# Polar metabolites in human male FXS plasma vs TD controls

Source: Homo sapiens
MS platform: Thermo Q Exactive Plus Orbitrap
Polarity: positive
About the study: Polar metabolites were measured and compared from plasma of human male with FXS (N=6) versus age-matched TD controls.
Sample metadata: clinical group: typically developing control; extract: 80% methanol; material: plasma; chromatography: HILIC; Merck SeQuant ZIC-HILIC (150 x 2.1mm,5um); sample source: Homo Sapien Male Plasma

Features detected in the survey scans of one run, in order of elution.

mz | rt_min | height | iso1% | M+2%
135.092 | 6.06 | 6.8e4 | - | -
114.078 | 6.06 | 6.1e4 | - | -
157.170 | 6.06 | 5.3e4 | - | -
185.092 | 6.08 | 1.4e5 | - | -
142.106 | 6.08 | 1.2e5 | - | -
162.122 | 6.08 | 1.0e5 | - | -
134.117 | 6.08 | 1.0e5 | - | -
210.112 | 6.08 | 1.0e5 | - | -
114.128 | 6.08 | 8.6e4 | - | -
122.096 | 6.08 | 6.7e4 | - | -
134.071 | 6.08 | 5.8e4 | - | -
126.077 | 6.08 | 5.8e4 | - | -
333.168 | 6.08 | 5.0e4 | - | -
263.123 | 6.11 | 3.8e5 | - | -
161.128 | 6.11 | 2.7e5 | - | -
137.046 | 6.11 | 1.0e5 | - | -
116.143 | 6.11 | 8.7e4 | - | -
158.165 | 6.11 | 7.8e4 | - | -
224.112 | 6.11 | 7.6e4 | - | -
188.139 | 6.11 | 5.8e4 | - | -
186.123 | 6.13 | 4.7e5 | - | -
111.055 | 6.13 | 4.3e5 | - | -
73.077 | 6.13 | 4.2e5 | - | -
85.076 | 6.13 | 3.3e5 | - | -
339.373 | 6.13 | 1.9e5 | - | -
200.068 | 6.13 | 1.3e5 | - | -
150.102 | 6.13 | 1.0e5 | - | -
212.084 | 6.13 | 9.1e4 | - | -
178.097 | 6.13 | 8.3e4 | - | -
192.138 | 6.13 | 8.2e4 | - | -
204.134 | 6.13 | 7.6e4 | - | -
213.065 | 6.13 | 7.3e4 | - | -
190.144 | 6.13 | 6.8e4 | - | -
112.112 | 6.13 | 6.6e4 | - | -
173.071 | 6.13 | 6.3e4 | - | -
209.128 | 6.13 | 6.2e4 | - | -
116.082 | 6.13 | 6.2e4 | - | -
158.129 | 6.15 | 3.6e5 | - | -
153.102 | 6.15 | 2.0e5 | - | -
132.121 | 6.15 | 1.5e5 | - | -
246.094 | 6.15 | 1.1e5 | - | -
185.071 | 6.15 | 1.0e5 | - | -
106.099 | 6.15 | 8.3e4 | - | -
264.191 | 6.15 | 6.6e4 | - | -
146.129 | 6.15 | 6.0e4 | - | -
91.095 | 6.15 | 5.9e4 | - | -
144.927 | 6.15 | 5.7e4 | - | -
167.093 | 6.18 | 8.8e4 | - | -
228.071 | 6.18 | 8.1e4 | - | -
160.181 | 6.18 | 7.3e4 | - | -
295.128 | 6.18 | 6.3e4 | - | -
111.044 | 6.18 | 5.2e4 | - | -
259.190 | 6.18 | 5.1e4 | - | -
187.108 | 6.20 | 3.4e5 | - | -
170.117 | 6.20 | 2.3e5 | - | -
128.954 | 6.20 | 2.1e5 | - | -
267.058 | 6.20 | 1.8e5 | - | -
159.076 | 6.20 | 1.6e5 | - | -
244.049 | 6.20 | 9.0e4 | - | -
112.095 | 6.20 | 8.3e4 | - | -
188.092 | 6.20 | 7.7e4 | - | -
141.051 | 6.20 | 7.6e4 | - | -
196.133 | 6.20 | 5.9e4 | - | -
103.087 | 6.20 | 5.8e4 | - | -
150.077 | 6.22 | 5.0e5 | - | -
106.106 | 6.22 | 3.7e5 | - | -
261.144 | 6.22 | 2.8e5 | - | -
99.092 | 6.22 | 2.6e5 | - | -
222.112 | 6.22 | 1.5e5 | - | -
182.048 | 6.22 | 1.4e5 | - | -
520.508 | 6.22 | 1.0e5 | - | -
117.139 | 6.22 | 7.7e4 | - | -
167.101 | 6.22 | 7.6e4 | - | -
108.045 | 6.22 | 6.3e4 | - | -
355.367 | 6.22 | 6.2e4 | - | -
129.066 | 6.25 | 1.6e5 | - | -
170.064 | 6.25 | 1.1e5 | - | -
161.096 | 6.25 | 6.4e4 | - | -
185.165 | 6.27 | 5.6e4 | - | -
74.024 | 6.30 | 3.0e5 | - | -
212.105 | 6.30 | 1.2e5 | - | -
152.082 | 6.30 | 1.1e5 | - | -
249.144 | 6.30 | 7.0e4 | - | -
255.243 | 6.30 | 5.5e4 | - | -
165.058 | 6.32 | 2.6e5 | - | -
178.107 | 6.32 | 1.8e5 | - | -
172.133 | 6.32 | 1.6e5 | - | -
184.108 | 6.32 | 1.4e5 | - | -
156.149 | 6.32 | 9.6e4 | - | -
186.149 | 6.32 | 9.3e4 | - | -
112.076 | 6.32 | 9.3e4 | - | -
163.144 | 6.32 | 7.0e4 | - | -
257.258 | 6.32 | 6.4e4 | - | -
101.116 | 6.32 | 6.2e4 | - | -
155.137 | 6.32 | 5.2e4 | - | -
192.074 | 6.34 | 3.7e5 | - | -
257.074 | 6.34 | 2.5e5 | - | -
137.059 | 6.34 | 1.6e5 | - | -
161.092 | 6.34 | 7.5e4 | - | -
127.050 | 6.37 | 2.5e5 | - | -
132.065 | 6.37 | 1.1e5 | - | -
185.128 | 6.37 | 1.1e5 | - | -
184.073 | 6.37 | 6.5e4 | - | -
172.116 | 6.39 | 3.5e5 | - | -
142.097 | 6.39 | 2.4e5 | - | -
198.123 | 6.39 | 2.3e5 | - | -
170.084 | 6.39 | 1.5e5 | - | -
222.108 | 6.39 | 1.2e5 | - | -
179.118 | 6.39 | 1.1e5 | - | -
119.049 | 6.39 | 6.7e4 | - | -
208.144 | 6.42 | 2.9e5 | - | -
381.079 | 6.42 | 1.2e5 | - | -
356.217 | 6.42 | 1.0e5 | - | -
758.568 | 6.42 | 9.9e4 | - | -
184.144 | 6.42 | 8.9e4 | - | -
310.114 | 6.42 | 7.3e4 | - | -
202.042 | 6.42 | 5.6e4 | - | -
80.050 | 6.44 | 3.9e5 | - | -
96.081 | 6.44 | 3.5e5 | - | -
217.154 | 6.44 | 3.3e5 | - | -
171.090 | 6.44 | 2.9e5 | - | -
79.042 | 6.44 | 2.1e5 | - | -
193.097 | 6.44 | 1.9e5 | - | -
162.076 | 6.44 | 1.9e5 | - | -
131.082 | 6.44 | 1.8e5 | - | -
222.116 | 6.44 | 1.8e5 | - | -
170.100 | 6.44 | 1.8e5 | - | -
374.213 | 6.44 | 1.6e5 | - | -
190.097 | 6.44 | 1.2e5 | - | -
320.142 | 6.44 | 1.2e5 | - | -
183.160 | 6.44 | 1.1e5 | - | -
103.123 | 6.44 | 1.1e5 | - | -
154.053 | 6.44 | 1.0e5 | - | -
365.206 | 6.44 | 7.7e4 | - | -
182.084 | 6.44 | 7.6e4 | - | -
140.107 | 6.44 | 7.2e4 | - | -
134.071 | 6.44 | 6.8e4 | - | -
221.092 | 6.44 | 6.4e4 | - | -
252.134 | 6.44 | 5.1e4 | - | -
76.095 | 6.46 | 4.5e5 | - | -
119.084 | 6.46 | 3.8e5 | - | -
201.123 | 6.46 | 2.1e5 | - | -
304.175 | 6.46 | 2.0e5 | - | -
216.123 | 6.46 | 1.4e5 | - | -
213.094 | 6.46 | 1.2e5 | - | -
150.102 | 6.46 | 1.0e5 | - | -
164.092 | 6.46 | 8.6e4 | - | -
204.113 | 6.46 | 8.6e4 | - | -
112.100 | 6.46 | 8.3e4 | - | -
500.296 | 6.46 | 7.8e4 | - | -
174.124 | 6.46 | 7.5e4 | - | -
760.582 | 6.46 | 7.0e4 | - | -
103.087 | 6.46 | 6.2e4 | - | -
383.217 | 6.46 | 5.8e4 | - | -
314.138 | 6.49 | 3.3e5 | - | -
196.063 | 6.49 | 2.8e5 | - | -
118.081 | 6.49 | 2.4e5 | - | -
238.086 | 6.49 | 2.1e5 | - | -
298.161 | 6.49 | 2.1e5 | - | -
140.082 | 6.49 | 2.0e5 | - | -
226.107 | 6.49 | 1.7e5 | - | -
118.095 | 6.49 | 1.7e5 | - | -
118.099 | 6.49 | 1.7e5 | - | -
118.045 | 6.49 | 1.2e5 | - | -
301.110 | 6.49 | 1.2e5 | - | -
239.160 | 6.49 | 1.1e5 | - | -
221.128 | 6.49 | 1.1e5 | - | -
137.082 | 6.49 | 1.0e5 | - | -
336.120 | 6.49 | 1.0e5 | - | -
145.105 | 6.49 | 8.5e4 | - | -
143.039 | 6.49 | 8.3e4 | - | -
224.139 | 6.49 | 8.1e4 | - | -
164.082 | 6.49 | 7.9e4 | - | -
200.058 | 6.49 | 6.9e4 | - | -
261.121 | 6.49 | 5.7e4 | - | -
155.081 | 6.51 | 4.1e5 | - | -
144.113 | 6.51 | 4.1e5 | - | -
217.118 | 6.51 | 2.7e5 | - | -
160.108 | 6.51 | 2.0e5 | - | -
118.074 | 6.51 | 1.3e5 | - | -
133.076 | 6.51 | 1.0e5 | - | -
190.050 | 6.51 | 9.4e4 | - | -
333.168 | 6.51 | 8.8e4 | - | -
203.223 | 6.51 | 7.3e4 | - | -
207.124 | 6.51 | 7.3e4 | - | -
199.108 | 6.53 | 1.4e5 | - | -
147.047 | 6.53 | 1.2e5 | - | -
284.196 | 6.53 | 1.1e5 | - | -
144.085 | 6.53 | 9.9e4 | - | -
150.112 | 6.53 | 8.4e4 | - | -
202.108 | 6.53 | 7.3e4 | - | -
82.066 | 6.56 | 1.7e5 | - | -
119.118 | 6.56 | 1.3e5 | - | -
212.084 | 6.56 | 1.2e5 | - | -
138.066 | 6.56 | 1.2e5 | - | -
164.074 | 6.56 | 1.1e5 | - | -
119.060 | 6.56 | 5.7e4 | - | -
83.050 | 6.56 | 5.4e4 | - | -
177.131 | 6.58 | 2.0e5 | - | -
88.095 | 6.58 | 1.1e5 | - | -
134.118 | 6.58 | 6.7e4 | - | -
114.111 | 6.61 | 2.8e5 | - | -
116.057 | 6.63 | 3.5e5 | - | -
140.068 | 6.63 | 3.1e5 | - | -
191.102 | 6.63 | 2.6e5 | - | -
231.134 | 6.63 | 2.4e5 | - | -
158.117 | 6.63 | 2.3e5 | - | -
182.129 | 6.63 | 2.0e5 | - | -
365.105 | 6.63 | 1.9e5 | - | -
183.113 | 6.63 | 1.5e5 | - | -
154.086 | 6.63 | 1.3e5 | - | -
163.098 | 6.63 | 9.9e4 | - | -
206.102 | 6.63 | 7.2e4 | - | -
142.050 | 6.63 | 7.1e4 | - | -
196.108 | 6.63 | 6.9e4 | - | -
116.030 | 6.65 | 3.8e5 | - | -
138.052 | 6.65 | 3.0e5 | - | -
116.054 | 6.65 | 2.1e5 | - | -
192.113 | 6.65 | 1.9e5 | - | -
142.086 | 6.65 | 1.9e5 | - | -
116.087 | 6.65 | 1.8e5 | - | -
279.159 | 6.65 | 1.3e5 | - | -
187.144 | 6.65 | 1.1e5 | - | -
124.041 | 6.65 | 1.0e5 | - | -
452.880 | 6.65 | 8.0e4 | - | -
182.117 | 6.65 | 6.4e4 | - | -
315.017 | 6.68 | 1.6e5 | - | -
197.128 | 6.68 | 1.5e5 | - | -
189.160 | 6.68 | 1.0e5 | - | -
249.102 | 6.68 | 9.9e4 | - | -
140.126 | 6.68 | 9.1e4 | - | -
71.072 | 6.68 | 6.1e4 | - | -
160.034 | 6.70 | 5.1e5 | - | -
180.102 | 6.70 | 3.6e5 | - | -
194.048 | 6.70 | 3.4e5 | - | -
311.021 | 6.70 | 3.2e5 | - | -
327.158 | 6.70 | 2.0e5 | - | -
368.166 | 6.70 | 1.6e5 | - | -
71.063 | 6.70 | 1.6e5 | - | -
210.123 | 6.70 | 1.5e5 | - | -
166.134 | 6.70 | 1.3e5 | - | -
247.106 | 6.70 | 1.3e5 | - | -
114.078 | 6.70 | 1.2e5 | - | -
252.191 | 6.70 | 1.1e5 | - | -
168.065 | 6.70 | 1.1e5 | - | -
222.123 | 6.70 | 1.1e5 | - | -
218.128 | 6.70 | 1.0e5 | - | -
184.133 | 6.70 | 8.7e4 | - | -
227.139 | 6.70 | 6.7e4 | - | -
127.058 | 6.70 | 6.5e4 | - | -
98.060 | 6.72 | 2.3e5 | - | -
313.018 | 6.72 | 2.2e5 | - | -
120.084 | 6.72 | 2.1e5 | - | -
200.184 | 6.72 | 1.9e5 | - | -
268.186 | 6.72 | 1.8e5 | - | -
310.107 | 6.72 | 1.4e5 | - | -
198.112 | 6.72 | 1.3e5 | - | -
147.116 | 6.72 | 1.1e5 | - | -
384.143 | 6.72 | 1.1e5 | - | -
239.248 | 6.72 | 1.1e5 | - | -
116.058 | 6.75 | 5.2e5 | - | -
116.083 | 6.75 | 4.5e5 | - | -
116.088 | 6.75 | 3.0e5 | - | -
283.132 | 6.75 | 2.9e5 | - | -
153.066 | 6.75 | 1.9e5 | - | -
176.118 | 6.75 | 1.6e5 | - | -
225.144 | 6.75 | 1.5e5 | - | -
129.139 | 6.75 | 1.5e5 | - | -
148.087 | 6.75 | 1.4e5 | - | -
264.191 | 6.75 | 1.1e5 | - | -
171.090 | 6.77 | 4.1e5 | - | -
116.111 | 6.77 | 3.9e5 | - | -
116.060 | 6.77 | 3.2e5 | - | -
116.031 | 6.77 | 2.7e5 | - | -
255.155 | 6.77 | 2.5e5 | - | -
116.094 | 6.77 | 1.5e5 | - | -
381.079 | 6.77 | 1.4e5 | - | -
204.179 | 6.77 | 6.8e4 | - | -
112.112 | 6.77 | 6.8e4 | - | -
116.080 | 6.80 | 3.6e5 | - | -
219.134 | 6.80 | 2.9e5 | - | -
211.105 | 6.80 | 2.4e5 | - | -
191.186 | 6.80 | 2.2e5 | - | -
171.075 | 6.80 | 2.0e5 | - | -
159.149 | 6.80 | 1.4e5 | - | -
158.092 | 6.80 | 1.1e5 | - | -
71.061 | 6.80 | 7.0e4 | - | -
112.039 | 6.80 | 6.6e4 | - | -
226.045 | 6.82 | 4.6e5 | - | -
96.068 | 6.82 | 3.4e5 | - | -
152.071 | 6.82 | 3.2e5 | - | -
95.049 | 6.82 | 3.0e5 | - | -
118.065 | 6.82 | 2.9e5 | - | -
225.131 | 6.82 | 2.9e5 | - | -
126.091 | 6.82 | 1.6e5 | - | -
302.159 | 6.82 | 1.2e5 | - | -
156.102 | 6.82 | 1.2e5 | - | -
167.118 | 6.82 | 1.2e5 | - | -
111.044 | 6.82 | 1.1e5 | - | -
280.186 | 6.82 | 1.1e5 | - | -
156.149 | 6.82 | 1.1e5 | - | -
208.133 | 6.82 | 1.1e5 | - | -
152.082 | 6.82 | 1.0e5 | - | -
202.155 | 6.82 | 1.0e5 | - | -
341.185 | 6.82 | 8.9e4 | - | -
223.107 | 6.82 | 8.0e4 | - | -
96.064 | 6.82 | 6.9e4 | - | -
278.247 | 6.82 | 6.7e4 | - | -
103.055 | 6.82 | 4.9e4 | - | -
121.065 | 6.84 | 2.1e5 | - | -
127.106 | 6.84 | 1.8e5 | - | -
222.112 | 6.84 | 1.7e5 | - | -
252.048 | 6.84 | 1.5e5 | - | -
155.154 | 6.84 | 1.2e5 | - | -
169.133 | 6.84 | 9.6e4 | - | -
206.129 | 6.84 | 8.9e4 | - | -
103.123 | 6.84 | 8.6e4 | - | -
290.159 | 6.87 | 3.5e5 | - | -
234.123 | 6.87 | 1.9e5 | - | -
118.091 | 6.87 | 1.5e5 | - | -
164.092 | 6.87 | 1.1e5 | - | -
246.112 | 6.87 | 9.9e4 | - | -
192.138 | 6.87 | 9.0e4 | - | -
160.181 | 6.87 | 7.7e4 | - | -
215.094 | 6.87 | 7.4e4 | - | -
128.118 | 6.89 | 3.9e5 | - | -
294.202 | 6.89 | 1.5e5 | - | -
210.112 | 6.89 | 1.0e5 | - | -
179.154 | 6.91 | 3.2e5 | - | -
167.154 | 6.91 | 2.0e5 | - | -
119.118 | 6.91 | 1.5e5 | - | -
175.144 | 6.91 | 1.4e5 | - | -
168.113 | 6.91 | 1.3e5 | - | -
206.044 | 6.91 | 1.2e5 | - | -
248.233 | 6.91 | 9.8e4 | - | -
146.129 | 6.91 | 8.8e4 | - | -
126.066 | 6.91 | 8.6e4 | - | -
136.097 | 6.91 | 6.9e4 | - | -
168.065 | 6.91 | 5.8e4 | - | -
97.992 | 6.94 | 3.5e5 | - | -
166.086 | 6.94 | 3.2e5 | - | -
194.129 | 6.94 | 2.4e5 | - | -
162.076 | 6.94 | 2.0e5 | - | -
178.133 | 6.94 | 2.0e5 | - | -
136.087 | 6.94 | 1.7e5 | - | -
180.113 | 6.94 | 1.5e5 | - | -
179.118 | 6.94 | 1.4e5 | - | -
211.107 | 6.94 | 1.3e5 | - | -
182.092 | 6.94 | 1.2e5 | - | -
107.061 | 6.94 | 1.2e5 | - | -
151.061 | 6.94 | 9.7e4 | - | -
276.144 | 6.94 | 9.3e4 | - | -
133.076 | 6.94 | 9.2e4 | - | -
137.082 | 6.94 | 8.3e4 | - | -
279.101 | 6.94 | 7.4e4 | - | -
150.091 | 6.94 | 6.4e4 | - | -
122.096 | 6.94 | 5.2e4 | - | -
277.199 | 6.96 | 1.2e5 | - | -
215.103 | 6.96 | 7.5e4 | - | -
219.097 | 7.01 | 3.3e5 | - | -
271.077 | 7.03 | 2.3e5 | - | -
142.097 | 7.03 | 2.2e5 | - | -
120.102 | 7.03 | 2.0e5 | - | -
184.181 | 7.06 | 1.9e5 | - | -
101.108 | 7.08 | 2.8e5 | - | -
124.041 | 7.08 | 1.3e5 | - | -
85.029 | 7.10 | 3.7e5 | - | -
153.102 | 7.10 | 2.9e5 | - | -
165.102 | 7.10 | 2.9e5 | - | -
279.191 | 7.10 | 2.9e5 | - | -
161.165 | 7.10 | 2.5e5 | - | -
165.113 | 7.10 | 2.4e5 | - | -
178.119 | 7.10 | 1.9e5 | - | -
94.065 | 7.10 | 1.7e5 | - | -
149.128 | 7.10 | 1.7e5 | - | -
151.097 | 7.10 | 1.6e5 | - | -
212.999 | 7.13 | 3.8e5 | - | -
323.217 | 7.13 | 3.1e5 | - | -
143.154 | 7.13 | 1.7e5 | - | -
169.035 | 7.15 | 2.8e5 | - | -
118.123 | 7.15 | 1.9e5 | - | -
87.044 | 7.15 | 1.5e5 | - | -
85.029 | 7.17 | 2.7e5 | - | -
147.022 | 7.17 | 2.4e5 | - | -
162.149 | 7.17 | 2.2e5 | - | -
164.067 | 7.20 | 2.5e5 | - | -
400.059 | 7.20 | 2.1e5 | - | -
102.128 | 7.22 | 4.8e5 | - | -
173.092 | 7.22 | 3.8e5 | - | -
247.128 | 7.22 | 3.4e5 | - | -
149.026 | 7.22 | 3.2e5 | - | -
100.040 | 7.22 | 1.7e5 | - | -
365.173 | 7.22 | 1.6e5 | - | -
162.136 | 7.25 | 3.6e5 | - | -
203.139 | 7.25 | 2.2e5 | - | -
167.056 | 7.25 | 2.0e5 | - | -
178.107 | 7.25 | 1.7e5 | - | -
188.035 | 7.25 | 1.4e5 | - | -
104.069 | 7.25 | 5.9e4 | - | -
84.081 | 7.27 | 5.0e5 | - | -
